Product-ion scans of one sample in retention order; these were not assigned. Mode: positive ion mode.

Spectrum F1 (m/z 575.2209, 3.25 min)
143.0719, int 49 / 146.0574, int 49 / 167.0711, int 51 / 191.1010, int 51 / 233.0740, int 117 / 267.0601, int 51 / 315.1739, int 66 / 337.1041, int 68 / 343.1085, int 59 / 353.1926, int 51 / 365.1363, int 1000 / 365.1937, int 114 / 366.1389, int 206 / 367.1402, int 117 / 367.2119, int 55 / 435.2004, int 51 / 464.8843, int 61 / 465.3260, int 61 / 510.5070, int 51 / 512.2964, int 53 / 549.5616, int 61 / 559.0336, int 61

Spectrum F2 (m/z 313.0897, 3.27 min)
105.0316, int 407 / 127.1084, int 62 / 143.0862, int 62 / 149.0253, int 65 / 149.0585, int 1000 / 150.0621, int 132 / 151.0377, int 95 / 155.1060, int 110 / 159.1154, int 70 / 169.0465, int 68 / 171.1170, int 62 / 175.1481, int 68 / 199.1459, int 65 / 205.1610, int 65 / 209.1126, int 105 / 231.1428, int 68 / 235.1255, int 100 / 267.1771, int 90 / 293.1395, int 65 / 295.0812, int 68 / 311.1441, int 142 / 311.1728, int 73

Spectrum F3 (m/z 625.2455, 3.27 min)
129.1007, int 113 / 143.0766, int 71 / 160.0816, int 74 / 181.0490, int 1000 / 182.0518, int 130 / 199.0613, int 142 / 217.1255, int 103 / 219.1378, int 150 / 247.1305, int 96 / 257.1056, int 74 / 265.1425, int 595 / 266.1487, int 81 / 267.1521, int 84 / 281.1701, int 118 / 301.1001, int 71 / 325.0835, int 103 / 343.1017, int 418 / 344.1039, int 125 / 353.1755, int 93 / 365.1308, int 123 / 464.2759, int 76 / 623.2307, int 86

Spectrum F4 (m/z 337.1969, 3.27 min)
95.0855, int 75 / 123.0824, int 78 / 134.0675, int 84 / 137.0512, int 84 / 149.1103, int 97 / 156.1095, int 97 / 167.1020, int 146 / 169.0867, int 75 / 175.1139, int 84 / 178.0888, int 81 / 186.0694, int 81 / 200.1207, int 75 / 231.0793, int 75 / 235.1233, int 78 / 262.1799, int 91 / 300.1556, int 84 / 315.0347, int 88 / 317.1819, int 71 / 319.0636, int 78 / 335.1441, int 75 / 335.1789, int 208 / 337.1966, int 1000

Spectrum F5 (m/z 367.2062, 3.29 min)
97.0654, int 24 / 125.0800, int 27 / 130.0421, int 25 / 135.0811, int 24 / 137.0605, int 38 / 141.0695, int 26 / 175.1482, int 24 / 195.0960, int 33 / 210.0652, int 26 / 239.1268, int 25 / 251.1242, int 162 / 252.1268, int 34 / 261.1541, int 24 / 280.1111, int 25 / 293.1332, int 35 / 307.1537, int 40 / 309.1660, int 97 / 349.1989, int 31 / 365.1340, int 1000 / 365.1890, int 137 / 365.2310, int 65 / 367.2078, int 448

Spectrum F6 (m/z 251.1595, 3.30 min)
105.0727, int 39 / 109.0614, int 43 / 124.0881, int 45 / 132.0815, int 37 / 145.0621, int 37 / 146.0407, int 43 / 147.1215, int 59 / 148.0876, int 45 / 159.1146, int 40 / 160.0531, int 40 / 168.0517, int 42 / 183.0848, int 39 / 191.1368, int 42 / 193.0767, int 37 / 204.1685, int 39 / 209.0608, int 40 / 209.0873, int 39 / 215.1352, int 37 / 233.1177, int 39 / 233.1494, int 51 / 249.1434, int 79 / 251.1608, int 1000

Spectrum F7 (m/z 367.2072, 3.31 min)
95.0488, int 26 / 161.1146, int 27 / 164.0730, int 26 / 185.1254, int 27 / 192.0201, int 29 / 225.1163, int 26 / 230.0711, int 27 / 243.1038, int 28 / 251.1267, int 253 / 283.1238, int 28 / 283.1740, int 31 / 285.2755, int 28 / 291.1570, int 85 / 293.1418, int 39 / 309.1675, int 119 / 346.1590, int 26 / 349.1614, int 26 / 349.2004, int 38 / 365.1360, int 1000 / 365.1934, int 91 / 365.2223, int 43 / 367.2072, int 575

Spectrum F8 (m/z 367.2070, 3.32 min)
111.0406, int 21 / 183.1009, int 22 / 203.0705, int 21 / 211.0807, int 22 / 234.1256, int 30 / 239.0715, int 21 / 243.0983, int 37 / 251.1245, int 246 / 253.1805, int 21 / 277.1806, int 21 / 293.1367, int 62 / 309.1681, int 107 / 310.1751, int 48 / 320.0884, int 21 / 357.1230, int 23 / 365.1349, int 1000 / 365.1939, int 110 / 367.2086, int 378

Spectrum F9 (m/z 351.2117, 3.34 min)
93.0359, int 73 / 139.0742, int 61 / 161.0943, int 58 / 179.0745, int 61 / 189.1109, int 97 / 199.1543, int 58 / 203.1299, int 63 / 209.0623, int 80 / 235.0939, int 102 / 247.1306, int 66 / 253.1405, int 58 / 267.0666, int 61 / 293.1367, int 95 / 296.1630, int 63 / 297.1321, int 66 / 307.1410, int 185 / 317.2173, int 61 / 332.2418, int 63 / 333.2019, int 114 / 349.1556, int 151 / 349.1939, int 161 / 351.2119, int 1000

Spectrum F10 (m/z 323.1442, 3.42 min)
108.9969, int 79 / 128.0614, int 76 / 147.1141, int 79 / 151.1100, int 76 / 161.9964, int 85 / 171.1039, int 76 / 176.0807, int 91 / 201.0075, int 73 / 207.1391, int 73 / 217.1196, int 101 / 221.1190, int 73 / 227.1656, int 101 / 234.0687, int 73 / 270.0836, int 73 / 285.2772, int 189 / 287.1319, int 101 / 290.1211, int 73 / 307.1535, int 79 / 320.1879, int 79 / 321.1323, int 129 / 321.1651, int 139 / 323.1464, int 1000

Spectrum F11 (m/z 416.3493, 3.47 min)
98.0954, int 107 / 129.0668, int 27 / 149.0907, int 29 / 161.1473, int 42 / 171.1352, int 29 / 209.0789, int 27 / 221.1476, int 29 / 233.0742, int 41 / 243.1185, int 28 / 257.2076, int 35 / 283.0969, int 37 / 329.1182, int 29 / 360.2615, int 28 / 362.2433, int 27 / 363.2217, int 30 / 374.6800, int 27 / 379.2116, int 36 / 379.2480, int 50 / 382.2296, int 31 / 383.2390, int 38 / 403.1757, int 36 / 416.3512, int 1000

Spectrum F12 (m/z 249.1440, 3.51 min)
95.0856, int 65 / 122.1116, int 59 / 123.0802, int 103 / 127.0734, int 70 / 133.9686, int 79 / 137.1350, int 62 / 143.0862, int 59 / 163.0788, int 91 / 169.1204, int 73 / 191.1042, int 62 / 191.1395, int 67 / 195.0986, int 88 / 196.1497, int 59 / 205.1212, int 59 / 217.0963, int 73 / 228.0461, int 73 / 229.0771, int 62 / 229.1252, int 67 / 232.1777, int 65 / 239.1207, int 59 / 247.1290, int 70 / 249.1463, int 1000

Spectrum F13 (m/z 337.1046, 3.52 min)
105.0319, int 47 / 109.0261, int 53 / 144.0414, int 27 / 152.0598, int 52 / 194.1528, int 28 / 200.1010, int 27 / 205.0528, int 30 / 224.1181, int 30 / 224.1419, int 27 / 235.1316, int 28 / 237.1082, int 51 / 247.0781, int 30 / 273.1440, int 31 / 275.0762, int 31 / 291.2398, int 30 / 302.1464, int 28 / 317.1665, int 27 / 319.1651, int 41 / 328.0840, int 27 / 335.1452, int 71 / 335.1832, int 178 / 337.1037, int 1000

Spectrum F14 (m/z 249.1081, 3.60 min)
121.0637, int 63 / 121.1031, int 63 / 149.0925, int 68 / 166.0807, int 57 / 170.0498, int 63 / 187.1095, int 68 / 191.1057, int 57 / 192.9938, int 66 / 193.1342, int 66 / 205.1154, int 83 / 212.9768, int 57 / 215.0214, int 63 / 219.0309, int 60 / 229.0378, int 57 / 229.0890, int 71 / 231.1428, int 80 / 232.0686, int 60 / 233.0267, int 63 / 242.1151, int 74 / 247.0896, int 63 / 247.1319, int 60 / 249.1092, int 1000

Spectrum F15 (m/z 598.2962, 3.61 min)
125.0010, int 236 / 143.1075, int 120 / 163.0774, int 103 / 177.1191, int 120 / 184.0726, int 963 / 192.0807, int 112 / 237.1265, int 124 / 249.1475, int 112 / 257.1151, int 103 / 270.0804, int 116 / 299.0784, int 112 / 319.0826, int 124 / 347.2027, int 107 / 348.6638, int 124 / 365.1313, int 182 / 367.2068, int 107 / 382.2335, int 145 / 407.2457, int 149 / 595.3449, int 178 / 595.4333, int 112 / 596.2244, int 145 / 598.2981, int 1000

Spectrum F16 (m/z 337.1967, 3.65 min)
99.0439, int 101 / 123.0140, int 106 / 129.0510, int 115 / 143.1075, int 128 / 165.0881, int 106 / 178.0809, int 119 / 191.1477, int 106 / 213.0784, int 101 / 219.0192, int 128 / 221.1178, int 101 / 265.1418, int 142 / 295.2263, int 106 / 301.1725, int 101 / 317.1642, int 115 / 318.1741, int 115 / 320.1880, int 106 / 321.2078, int 124 / 326.1853, int 128 / 335.1497, int 115 / 335.1803, int 211 / 335.2188, int 294 / 337.1972, int 1000

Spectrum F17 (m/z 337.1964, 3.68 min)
167.0685, int 74 / 179.1125, int 84 / 181.1582, int 74 / 187.1474, int 80 / 190.0799, int 90 / 211.0632, int 74 / 213.0783, int 80 / 221.1160, int 74 / 222.0690, int 90 / 222.1045, int 110 / 235.0644, int 80 / 239.1636, int 80 / 245.0721, int 87 / 262.0865, int 87 / 285.1463, int 97 / 289.2243, int 74 / 307.0942, int 74 / 317.2084, int 130 / 319.1534, int 130 / 335.1795, int 274 / 335.2153, int 197 / 337.1959, int 1000

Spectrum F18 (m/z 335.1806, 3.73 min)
105.0328, int 147 / 106.0347, int 86 / 108.0154, int 83 / 110.0331, int 94 / 121.0681, int 86 / 122.0370, int 86 / 133.1094, int 113 / 136.0801, int 94 / 149.0590, int 222 / 150.0620, int 244 / 157.0823, int 98 / 173.1359, int 98 / 183.1117, int 86 / 195.0570, int 90 / 251.1664, int 86 / 257.0579, int 102 / 263.1203, int 102 / 279.1602, int 86 / 288.1504, int 86 / 319.1867, int 147 / 333.1304, int 86 / 335.1818, int 1000

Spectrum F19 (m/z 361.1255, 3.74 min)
105.0336, int 489 / 115.0546, int 36 / 134.0399, int 35 / 155.0828, int 34 / 155.1076, int 60 / 156.8009, int 39 / 163.0749, int 1000 / 164.0769, int 180 / 170.0913, int 36 / 185.1296, int 34 / 210.0710, int 34 / 245.0007, int 34 / 261.1842, int 47 / 307.1833, int 47 / 307.2187, int 42 / 309.2098, int 36 / 325.1984, int 56 / 329.1012, int 77 / 330.1050, int 48 / 333.1307, int 66 / 336.1057, int 69 / 359.1217, int 47

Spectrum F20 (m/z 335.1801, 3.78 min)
99.0834, int 121 / 105.0340, int 171 / 120.0791, int 101 / 125.0999, int 101 / 149.0553, int 230 / 150.0610, int 241 / 153.0223, int 89 / 184.0490, int 89 / 185.0834, int 89 / 187.1040, int 86 / 193.1097, int 86 / 198.1203, int 86 / 212.0783, int 86 / 241.0736, int 89 / 261.1218, int 93 / 268.0031, int 109 / 281.1900, int 97 / 299.1863, int 86 / 321.0975, int 89 / 333.1675, int 125 / 333.2014, int 132 / 335.1823, int 1000

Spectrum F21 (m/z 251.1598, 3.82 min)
99.0439, int 39 / 108.0876, int 39 / 119.0487, int 43 / 125.0888, int 39 / 127.0733, int 48 / 127.1069, int 39 / 131.0847, int 39 / 152.0352, int 39 / 165.0522, int 43 / 166.0934, int 39 / 175.1138, int 48 / 188.0406, int 39 / 188.0842, int 39 / 191.0989, int 72 / 204.0887, int 43 / 215.0854, int 47 / 231.1267, int 41 / 233.1531, int 97 / 234.1387, int 45 / 235.1345, int 43 / 249.1441, int 157 / 251.1607, int 1000

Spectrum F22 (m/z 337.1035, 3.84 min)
105.0685, int 59 / 107.0484, int 32 / 113.0545, int 30 / 113.0967, int 30 / 123.0788, int 29 / 185.0807, int 30 / 203.0590, int 30 / 242.0903, int 37 / 242.1429, int 31 / 248.0190, int 31 / 250.1086, int 35 / 267.0336, int 37 / 269.0749, int 30 / 279.0522, int 31 / 285.1074, int 30 / 291.1073, int 32 / 295.0274, int 37 / 320.2128, int 31 / 321.0529, int 30 / 335.1806, int 68 / 335.2185, int 112 / 337.1019, int 1000

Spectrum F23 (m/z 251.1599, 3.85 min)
107.0813, int 41 / 109.0644, int 39 / 109.0966, int 47 / 115.0503, int 45 / 117.0033, int 41 / 121.1030, int 43 / 127.1108, int 47 / 131.0893, int 39 / 133.9846, int 45 / 154.0298, int 43 / 164.1162, int 43 / 189.1327, int 48 / 191.0405, int 45 / 195.1401, int 41 / 205.1580, int 41 / 222.1058, int 45 / 225.0803, int 45 / 233.1521, int 97 / 235.0735, int 45 / 235.1698, int 41 / 249.1459, int 233 / 251.1615, int 1000

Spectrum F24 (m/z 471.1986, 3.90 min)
105.0695, int 48 / 108.0517, int 51 / 130.0761, int 55 / 135.0800, int 65 / 138.0889, int 48 / 143.0861, int 63 / 154.0817, int 50 / 157.0648, int 53 / 174.0605, int 51 / 178.0782, int 48 / 197.1142, int 74 / 209.1613, int 50 / 229.0860, int 70 / 233.0794, int 53 / 234.0848, int 50 / 261.1076, int 461 / 306.1927, int 48 / 309.1472, int 1000 / 310.1510, int 278 / 311.1575, int 50 / 469.1831, int 74 / 469.2433, int 74

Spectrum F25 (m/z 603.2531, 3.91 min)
149.0593, int 84 / 177.0951, int 68 / 199.1122, int 71 / 203.1045, int 68 / 251.1568, int 84 / 261.1084, int 203 / 289.1420, int 74 / 299.9833, int 71 / 365.1338, int 1000 / 365.4059, int 71 / 366.1361, int 345 / 371.9949, int 71 / 385.2128, int 76 / 387.1392, int 147 / 388.1444, int 197 / 418.2033, int 82 / 493.3592, int 79 / 521.0770, int 79 / 524.9919, int 71 / 526.6786, int 84 / 527.2857, int 87 / 566.3074, int 79

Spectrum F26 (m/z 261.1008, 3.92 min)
109.0634, int 535 / 115.0546, int 397 / 121.0681, int 379 / 125.0932, int 1000 / 131.0916, int 379 / 148.0875, int 379 / 148.9719, int 397 / 160.1167, int 431 / 179.0718, int 379 / 181.1208, int 845 / 183.1035, int 379 / 185.1159, int 397 / 191.0789, int 448 / 203.0701, int 431 / 203.1044, int 397 / 209.1569, int 397 / 222.1253, int 379 / 225.1508, int 655 / 228.1781, int 379 / 230.1162, int 483 / 240.1084, int 517 / 259.0973, int 552

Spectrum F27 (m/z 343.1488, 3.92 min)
99.0458, int 46 / 105.0330, int 555 / 106.0347, int 64 / 107.0842, int 94 / 121.0637, int 48 / 122.0720, int 53 / 131.0870, int 50 / 145.1075, int 51 / 163.0750, int 1000 / 164.0773, int 142 / 165.0803, int 64 / 175.0928, int 46 / 187.1094, int 46 / 191.0872, int 44 / 193.1269, int 46 / 195.0957, int 48 / 223.0873, int 46 / 249.1900, int 72 / 255.1773, int 50 / 291.1989, int 94 / 307.1936, int 74 / 309.2068, int 134

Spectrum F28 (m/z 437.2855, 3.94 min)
113.0587, int 76 / 115.0524, int 55 / 123.0823, int 66 / 133.0909, int 55 / 136.1194, int 62 / 155.1050, int 57 / 158.0730, int 55 / 201.0554, int 55 / 207.0762, int 57 / 209.1526, int 55 / 211.1326, int 55 / 213.1741, int 57 / 225.0714, int 55 / 243.1308, int 55 / 261.1443, int 57 / 265.0916, int 57 / 340.1703, int 55 / 384.7524, int 57 / 419.2080, int 69 / 435.2376, int 156 / 435.2667, int 296 / 437.2858, int 1000

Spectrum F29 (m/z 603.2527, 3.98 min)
105.0706, int 23 / 171.1066, int 27 / 181.0888, int 34 / 195.1124, int 25 / 261.1085, int 220 / 262.1122, int 85 / 263.1207, int 27 / 301.1691, int 29 / 307.0944, int 27 / 337.1010, int 30 / 349.1726, int 24 / 363.1698, int 32 / 365.1341, int 1000 / 366.1379, int 332 / 367.1015, int 30 / 367.1418, int 63 / 369.2162, int 26 / 385.1334, int 36 / 386.1360, int 36 / 441.2769, int 28 / 456.7670, int 26 / 542.0513, int 24

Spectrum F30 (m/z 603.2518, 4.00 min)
135.0869, int 23 / 159.0995, int 24 / 175.1138, int 23 / 203.0846, int 23 / 250.1495, int 32 / 261.1102, int 251 / 262.1062, int 34 / 297.8418, int 26 / 329.1398, int 25 / 336.2035, int 24 / 337.1024, int 25 / 350.2358, int 24 / 363.1769, int 29 / 365.1339, int 1000 / 366.1383, int 283 / 367.1376, int 85 / 387.1377, int 51 / 388.1415, int 58 / 411.2393, int 25 / 460.1340, int 24 / 519.3855, int 24 / 569.3108, int 29

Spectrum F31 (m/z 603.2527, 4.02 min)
105.0319, int 42 / 107.0468, int 37 / 108.0876, int 37 / 109.0637, int 37 / 117.0721, int 42 / 123.0426, int 42 / 127.1069, int 39 / 163.0749, int 45 / 173.1294, int 39 / 175.0428, int 37 / 225.1668, int 45 / 242.0500, int 45 / 258.0627, int 37 / 261.1082, int 217 / 265.0980, int 39 / 281.1599, int 37 / 290.1718, int 45 / 365.1350, int 1000 / 366.1375, int 174 / 367.1364, int 42 / 387.1431, int 72 / 520.8091, int 39

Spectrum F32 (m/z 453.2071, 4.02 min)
111.0405, int 96 / 128.0051, int 89 / 155.0721, int 232 / 214.1534, int 96 / 217.1039, int 139 / 246.0909, int 93 / 261.1127, int 139 / 261.2246, int 96 / 305.1254, int 111 / 309.1621, int 96 / 335.1800, int 211 / 385.2673, int 96 / 389.1823, int 168 / 393.2289, int 182 / 394.2278, int 104 / 413.2617, int 104 / 414.2160, int 93 / 433.2045, int 1000 / 434.2084, int 650 / 435.2017, int 139 / 451.2650, int 496 / 453.2073, int 936

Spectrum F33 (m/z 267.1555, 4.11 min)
107.0866, int 89 / 109.0655, int 65 / 147.1117, int 65 / 153.0912, int 65 / 165.0932, int 65 / 168.1187, int 65 / 169.0764, int 110 / 173.1295, int 89 / 190.0526, int 99 / 193.1236, int 79 / 197.0054, int 79 / 197.0780, int 75 / 207.1270, int 51 / 219.0181, int 62 / 219.0986, int 72 / 230.1675, int 65 / 241.1911, int 86 / 249.1381, int 72 / 249.1664, int 72 / 256.0833, int 68 / 265.1391, int 110 / 267.1556, int 1000

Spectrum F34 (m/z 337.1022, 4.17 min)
91.0598, int 34 / 93.0704, int 34 / 105.0726, int 46 / 119.0847, int 42 / 132.0928, int 46 / 147.0779, int 35 / 163.0736, int 37 / 171.1169, int 34 / 221.0776, int 42 / 222.0986, int 42 / 224.0435, int 35 / 232.1443, int 38 / 268.1007, int 46 / 275.0859, int 38 / 275.1584, int 37 / 289.2142, int 35 / 299.1952, int 37 / 301.2103, int 34 / 303.1976, int 38 / 321.2085, int 34 / 335.2198, int 107 / 337.1031, int 1000

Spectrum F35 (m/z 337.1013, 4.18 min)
95.0855, int 38 / 99.0795, int 39 / 119.0856, int 39 / 123.0801, int 41 / 140.0512, int 47 / 151.0929, int 43 / 163.1193, int 39 / 164.0678, int 38 / 209.0549, int 45 / 213.0435, int 39 / 225.0953, int 52 / 229.1581, int 38 / 231.1367, int 41 / 237.1785, int 39 / 241.2002, int 43 / 244.1145, int 43 / 248.1255, int 45 / 277.1772, int 48 / 294.0796, int 41 / 335.1833, int 86 / 335.2194, int 331 / 337.1037, int 1000

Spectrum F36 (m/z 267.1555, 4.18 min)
97.0634, int 72 / 109.0268, int 173 / 111.0792, int 69 / 114.0545, int 69 / 143.1066, int 135 / 158.0730, int 63 / 181.0727, int 91 / 183.1036, int 72 / 191.0817, int 66 / 193.1567, int 63 / 203.1469, int 66 / 208.1074, int 66 / 209.1210, int 91 / 213.1264, int 69 / 245.0815, int 69 / 247.1087, int 69 / 247.1556, int 76 / 248.1380, int 85 / 265.1045, int 76 / 265.1439, int 101 / 265.2534, int 76 / 267.1570, int 1000

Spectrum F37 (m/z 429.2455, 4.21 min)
115.0610, int 96 / 131.0871, int 131 / 135.0800, int 103 / 153.0298, int 96 / 161.0893, int 110 / 167.1070, int 121 / 183.1027, int 131 / 189.1101, int 145 / 211.1351, int 96 / 225.1143, int 128 / 235.1323, int 1000 / 236.1400, int 96 / 243.1172, int 142 / 295.1534, int 241 / 355.1795, int 195 / 375.2468, int 128 / 377.2643, int 124 / 395.2090, int 156 / 395.2426, int 177 / 395.2792, int 96 / 427.2663, int 184 / 429.2487, int 110

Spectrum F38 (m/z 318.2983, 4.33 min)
105.0337, int 236 / 106.0354, int 122 / 109.0571, int 81 / 123.0779, int 71 / 123.1154, int 71 / 135.0014, int 88 / 141.0883, int 71 / 149.0607, int 247 / 150.0620, int 139 / 161.0640, int 88 / 179.0159, int 74 / 215.0301, int 71 / 217.1197, int 71 / 223.0270, int 88 / 225.1370, int 78 / 268.1398, int 88 / 275.1650, int 91 / 277.1275, int 88 / 279.1367, int 81 / 281.1995, int 91 / 299.1985, int 74 / 318.2995, int 1000

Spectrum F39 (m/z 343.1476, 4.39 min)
101.0223, int 43 / 105.0331, int 686 / 106.0374, int 68 / 120.0922, int 39 / 137.0954, int 40 / 141.0907, int 40 / 163.0748, int 1000 / 164.0778, int 148 / 165.0813, int 47 / 181.1155, int 42 / 191.1834, int 43 / 207.1425, int 40 / 280.1275, int 40 / 289.1812, int 58 / 293.2124, int 53 / 295.1784, int 40 / 303.1173, int 43 / 309.2173, int 69 / 311.1826, int 68 / 323.1847, int 58 / 341.2236, int 40 / 341.2787, int 40

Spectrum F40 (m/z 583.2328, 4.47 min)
133.0818, int 105 / 134.1043, int 127 / 146.0935, int 110 / 163.0787, int 148 / 195.7711, int 114 / 201.1293, int 110 / 254.1589, int 131 / 259.1626, int 110 / 263.1595, int 186 / 266.1564, int 127 / 277.0978, int 110 / 335.2181, int 110 / 337.1995, int 131 / 338.1969, int 110 / 351.2177, int 181 / 358.2434, int 105 / 435.1300, int 105 / 560.5595, int 110 / 580.3091, int 127 / 580.3474, int 135 / 581.3573, int 228 / 583.2349, int 1000

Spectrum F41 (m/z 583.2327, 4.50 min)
128.0613, int 130 / 168.0979, int 85 / 177.0899, int 95 / 195.1318, int 85 / 197.0779, int 85 / 200.1290, int 127 / 231.1336, int 85 / 237.1233, int 88 / 254.1683, int 92 / 263.0806, int 85 / 274.0844, int 88 / 293.2074, int 99 / 365.1373, int 92 / 423.2679, int 85 / 445.3236, int 88 / 463.2030, int 85 / 467.1288, int 88 / 563.3517, int 99 / 568.2676, int 106 / 580.3522, int 88 / 581.3547, int 141 / 583.2372, int 1000

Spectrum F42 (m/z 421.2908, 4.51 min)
133.1024, int 105 / 149.0217, int 97 / 150.0683, int 89 / 191.1009, int 101 / 194.0973, int 101 / 203.1384, int 97 / 209.1256, int 110 / 231.1155, int 105 / 261.1047, int 152 / 263.1013, int 110 / 269.1891, int 97 / 271.0908, int 89 / 278.0583, int 89 / 286.1692, int 101 / 295.1989, int 93 / 331.1808, int 93 / 345.2419, int 131 / 349.2005, int 93 / 373.1590, int 93 / 419.2401, int 279 / 419.2818, int 397 / 421.2906, int 1000

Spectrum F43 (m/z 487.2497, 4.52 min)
109.0986, int 95 / 125.0954, int 151 / 127.0374, int 102 / 178.0542, int 102 / 191.0624, int 102 / 227.1259, int 409 / 228.1292, int 197 / 245.1357, int 390 / 245.1779, int 106 / 250.1463, int 136 / 262.1154, int 129 / 283.1607, int 151 / 291.1344, int 121 / 299.1484, int 492 / 300.1438, int 170 / 365.1987, int 125 / 451.2336, int 148 / 451.2970, int 99 / 453.2426, int 106 / 453.3004, int 125 / 469.2429, int 1000 / 470.2448, int 102

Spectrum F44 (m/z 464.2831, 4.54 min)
95.0855, int 102 / 105.0335, int 437 / 125.0954, int 102 / 149.0210, int 398 / 149.0586, int 539 / 157.0846, int 109 / 171.1039, int 120 / 193.0835, int 313 / 205.0868, int 102 / 211.0950, int 113 / 227.1270, int 380 / 237.0735, int 380 / 241.1411, int 535 / 245.1388, int 218 / 259.1521, int 239 / 260.1576, int 144 / 341.1036, int 232 / 342.1104, int 99 / 411.2330, int 271 / 429.2484, int 1000 / 430.2494, int 215 / 462.1447, int 99

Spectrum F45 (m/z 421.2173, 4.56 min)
123.0470, int 76 / 125.0942, int 79 / 149.1296, int 70 / 171.0857, int 98 / 195.1124, int 70 / 198.0336, int 73 / 211.0933, int 85 / 211.1210, int 76 / 233.1136, int 156 / 243.1541, int 101 / 249.1098, int 73 / 251.0780, int 76 / 268.2179, int 73 / 321.2133, int 82 / 367.2491, int 82 / 385.2586, int 119 / 401.2178, int 91 / 411.2111, int 79 / 419.2055, int 152 / 419.2383, int 171 / 419.2765, int 250 / 421.2196, int 1000

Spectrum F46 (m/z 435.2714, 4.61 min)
121.0659, int 83 / 126.1048, int 80 / 132.0403, int 83 / 189.1136, int 76 / 195.1152, int 96 / 227.1243, int 115 / 228.1328, int 83 / 229.1425, int 236 / 237.1112, int 73 / 245.1362, int 233 / 306.1579, int 73 / 308.2068, int 76 / 311.1280, int 76 / 319.1820, int 89 / 337.1119, int 111 / 399.2419, int 529 / 400.2397, int 166 / 417.2260, int 99 / 429.1456, int 76 / 433.2145, int 118 / 433.2482, int 150 / 435.2709, int 1000

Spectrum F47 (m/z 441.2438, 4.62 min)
106.0757, int 63 / 107.0896, int 58 / 109.0655, int 72 / 111.0468, int 65 / 113.1116, int 63 / 119.0444, int 60 / 121.1009, int 94 / 141.1120, int 55 / 160.9707, int 65 / 177.1297, int 70 / 182.9664, int 60 / 233.0760, int 60 / 313.1477, int 65 / 331.1701, int 58 / 333.1431, int 60 / 387.2250, int 60 / 398.3241, int 60 / 406.2754, int 72 / 407.2859, int 84 / 432.2360, int 75 / 439.2274, int 1000 / 441.2491, int 96

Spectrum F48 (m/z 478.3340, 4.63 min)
105.0686, int 58 / 122.0699, int 56 / 136.1148, int 60 / 138.0608, int 56 / 271.1514, int 54 / 273.2031, int 69 / 280.2740, int 56 / 297.2092, int 56 / 311.2192, int 54 / 316.2856, int 785 / 317.1075, int 54 / 317.2860, int 177 / 334.1617, int 58 / 339.2214, int 54 / 358.2886, int 69 / 365.1332, int 69 / 400.2907, int 56 / 443.2797, int 54 / 458.2724, int 67 / 459.3541, int 58 / 475.2699, int 101 / 478.3371, int 1000

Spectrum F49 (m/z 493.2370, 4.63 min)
105.0706, int 63 / 111.0419, int 85 / 125.0955, int 74 / 126.1026, int 61 / 135.0794, int 83 / 143.0909, int 61 / 177.1297, int 70 / 185.0916, int 63 / 229.1262, int 63 / 245.0660, int 65 / 267.1544, int 85 / 273.1717, int 108 / 274.1737, int 87 / 287.1387, int 65 / 305.1435, int 61 / 401.2159, int 233 / 473.2647, int 72 / 476.3047, int 65 / 490.3345, int 67 / 491.2661, int 74 / 491.2948, int 128 / 493.2408, int 1000

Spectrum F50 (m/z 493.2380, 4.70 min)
91.0542, int 30 / 109.0679, int 31 / 125.0621, int 26 / 125.0955, int 30 / 163.0737, int 29 / 165.1315, int 26 / 195.0930, int 29 / 197.1924, int 32 / 205.1240, int 30 / 209.0452, int 31 / 227.1257, int 30 / 229.1763, int 26 / 231.1367, int 30 / 243.1557, int 27 / 255.0662, int 29 / 305.1638, int 29 / 317.1642, int 30 / 377.2725, int 30 / 439.2742, int 52 / 443.2697, int 30 / 491.2975, int 72 / 493.2412, int 1000

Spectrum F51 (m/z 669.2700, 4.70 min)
105.0715, int 71 / 131.0833, int 106 / 141.0662, int 71 / 143.0779, int 73 / 160.0866, int 66 / 169.0999, int 278 / 180.1056, int 71 / 281.1601, int 76 / 300.6828, int 71 / 316.2819, int 174 / 317.2802, int 71 / 323.1740, int 81 / 350.2322, int 68 / 359.0944, int 91 / 365.1326, int 157 / 365.2099, int 66 / 544.0017, int 73 / 558.6689, int 68 / 639.3978, int 68 / 644.5208, int 73 / 665.4032, int 68 / 669.2737, int 1000

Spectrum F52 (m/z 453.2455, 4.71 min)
105.0645, int 55 / 120.0901, int 55 / 145.1005, int 55 / 161.1297, int 102 / 163.1168, int 55 / 173.0155, int 58 / 211.1298, int 60 / 227.1274, int 120 / 228.1451, int 53 / 238.1102, int 69 / 253.9815, int 58 / 305.1812, int 67 / 321.2383, int 58 / 339.1482, int 53 / 370.2484, int 55 / 415.2470, int 76 / 416.2256, int 74 / 417.2606, int 58 / 438.2543, int 88 / 451.2222, int 106 / 451.2654, int 122 / 453.2452, int 1000

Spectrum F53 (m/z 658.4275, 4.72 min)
149.0958, int 88 / 159.0745, int 62 / 165.0498, int 64 / 227.1303, int 90 / 250.2543, int 171 / 250.9302, int 62 / 260.2384, int 81 / 278.2518, int 117 / 280.2637, int 236 / 281.2674, int 90 / 288.2922, int 83 / 298.2735, int 207 / 316.2837, int 1000 / 317.2871, int 260 / 336.2147, int 67 / 339.8701, int 62 / 393.2222, int 90 / 437.5182, int 76 / 474.3111, int 67 / 626.3594, int 69 / 655.3956, int 88 / 656.3430, int 71

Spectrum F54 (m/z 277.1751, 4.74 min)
107.0855, int 61 / 123.1155, int 61 / 134.0584, int 84 / 167.0995, int 61 / 171.1197, int 66 / 176.1072, int 64 / 177.1588, int 58 / 179.0453, int 66 / 193.1556, int 64 / 200.0532, int 58 / 205.2009, int 81 / 208.1190, int 64 / 209.1499, int 81 / 213.1017, int 72 / 215.1177, int 66 / 217.1959, int 58 / 236.0777, int 64 / 257.1535, int 58 / 257.2505, int 185 / 261.1830, int 61 / 275.1620, int 61 / 277.1759, int 1000

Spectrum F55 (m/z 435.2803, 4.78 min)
107.0855, int 100 / 119.0857, int 104 / 126.1049, int 81 / 139.0531, int 81 / 169.1023, int 81 / 184.0614, int 107 / 193.0905, int 111 / 205.0728, int 81 / 217.1608, int 107 / 245.0785, int 85 / 267.1544, int 93 / 275.1586, int 93 / 293.1634, int 96 / 293.2042, int 89 / 314.1583, int 89 / 318.1777, int 81 / 333.2066, int 100 / 373.2115, int 104 / 397.2101, int 100 / 397.6857, int 96 / 433.2514, int 352 / 435.2777, int 1000

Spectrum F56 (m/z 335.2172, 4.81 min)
115.0098, int 27 / 121.1009, int 26 / 149.0594, int 37 / 150.0635, int 71 / 151.0954, int 37 / 173.1279, int 27 / 179.0372, int 24 / 184.8347, int 24 / 205.1581, int 24 / 213.1335, int 26 / 232.0383, int 25 / 237.1356, int 25 / 244.1170, int 25 / 249.0408, int 24 / 263.1787, int 24 / 277.1777, int 24 / 278.1094, int 24 / 279.2321, int 27 / 293.0373, int 25 / 317.2059, int 27 / 333.2049, int 80 / 335.2190, int 1000

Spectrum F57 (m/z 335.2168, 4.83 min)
91.0522, int 47 / 119.0227, int 47 / 125.0599, int 43 / 126.0423, int 45 / 137.0954, int 47 / 149.0597, int 78 / 150.0618, int 95 / 157.0174, int 47 / 199.0028, int 48 / 200.1149, int 48 / 202.1224, int 56 / 209.1152, int 47 / 263.0787, int 81 / 274.1963, int 50 / 276.2049, int 52 / 280.2307, int 52 / 301.1827, int 56 / 316.2821, int 107 / 326.1888, int 56 / 333.1625, int 83 / 333.2018, int 70 / 335.2177, int 1000

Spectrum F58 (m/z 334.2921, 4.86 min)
93.0685, int 43 / 105.0337, int 324 / 135.9989, int 56 / 147.1069, int 45 / 149.0588, int 1000 / 150.0615, int 361 / 165.0523, int 47 / 171.1014, int 54 / 171.9841, int 47 / 191.0735, int 52 / 203.1867, int 52 / 231.1761, int 47 / 263.1627, int 45 / 270.2761, int 99 / 275.2180, int 52 / 277.1442, int 56 / 281.1968, int 52 / 298.2727, int 69 / 315.1722, int 45 / 316.2866, int 124 / 332.3156, int 178 / 334.2946, int 313

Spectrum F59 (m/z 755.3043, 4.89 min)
95.0855, int 97 / 125.0977, int 79 / 131.0848, int 144 / 135.0769, int 100 / 143.0847, int 85 / 149.0981, int 94 / 155.0852, int 155 / 195.1191, int 88 / 196.1261, int 85 / 253.1583, int 182 / 313.1863, int 123 / 339.2186, int 103 / 497.5898, int 82 / 544.6463, int 82 / 551.2454, int 103 / 553.3246, int 82 / 563.3212, int 82 / 622.5781, int 82 / 728.4405, int 82 / 735.4274, int 82 / 753.4218, int 117 / 755.3065, int 1000

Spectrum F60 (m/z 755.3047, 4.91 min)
117.0679, int 123 / 133.1001, int 55 / 143.0828, int 74 / 169.0880, int 85 / 175.1139, int 63 / 181.1003, int 72 / 195.1152, int 85 / 196.1230, int 57 / 225.1278, int 57 / 229.1413, int 61 / 235.1496, int 57 / 238.1532, int 57 / 286.1794, int 63 / 326.9685, int 55 / 365.1340, int 66 / 377.1586, int 55 / 395.1705, int 89 / 399.2412, int 57 / 467.2837, int 68 / 597.3123, int 61 / 753.2908, int 85 / 755.3101, int 1000

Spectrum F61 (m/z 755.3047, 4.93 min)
97.0661, int 103 / 117.0701, int 80 / 141.0671, int 95 / 145.0980, int 72 / 158.1005, int 75 / 167.1020, int 75 / 211.1531, int 75 / 229.1316, int 75 / 253.1577, int 89 / 311.1877, int 72 / 316.1807, int 72 / 324.1061, int 72 / 330.3024, int 72 / 377.2281, int 103 / 399.2214, int 100 / 452.2911, int 83 / 455.2037, int 72 / 464.2845, int 86 / 592.8021, int 80 / 598.0901, int 72 / 753.3694, int 80 / 755.3058, int 1000

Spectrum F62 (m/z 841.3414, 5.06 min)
116.9926, int 88 / 143.0866, int 125 / 165.0708, int 77 / 181.1008, int 107 / 207.1064, int 72 / 218.1257, int 96 / 221.1311, int 139 / 239.1379, int 88 / 268.2601, int 93 / 279.1744, int 96 / 288.2786, int 96 / 333.1993, int 75 / 461.2949, int 75 / 463.2398, int 83 / 469.2671, int 77 / 481.2125, int 171 / 541.2352, int 168 / 577.0934, int 80 / 601.2559, int 77 / 721.3056, int 77 / 837.3896, int 125 / 841.3451, int 1000

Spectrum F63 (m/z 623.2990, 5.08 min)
144.1097, int 87 / 149.0593, int 81 / 160.1243, int 87 / 199.1010, int 84 / 209.0786, int 121 / 267.1186, int 87 / 279.1534, int 104 / 291.1685, int 84 / 307.2377, int 91 / 321.2419, int 84 / 365.1330, int 171 / 415.2122, int 117 / 417.2077, int 81 / 450.0191, int 81 / 454.2380, int 101 / 541.3478, int 81 / 587.3498, int 84 / 607.3801, int 111 / 620.3362, int 124 / 621.3452, int 158 / 621.3842, int 81 / 623.3033, int 1000

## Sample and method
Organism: Homo sapiens
Acquired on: maXis
Material: skin swab
Study: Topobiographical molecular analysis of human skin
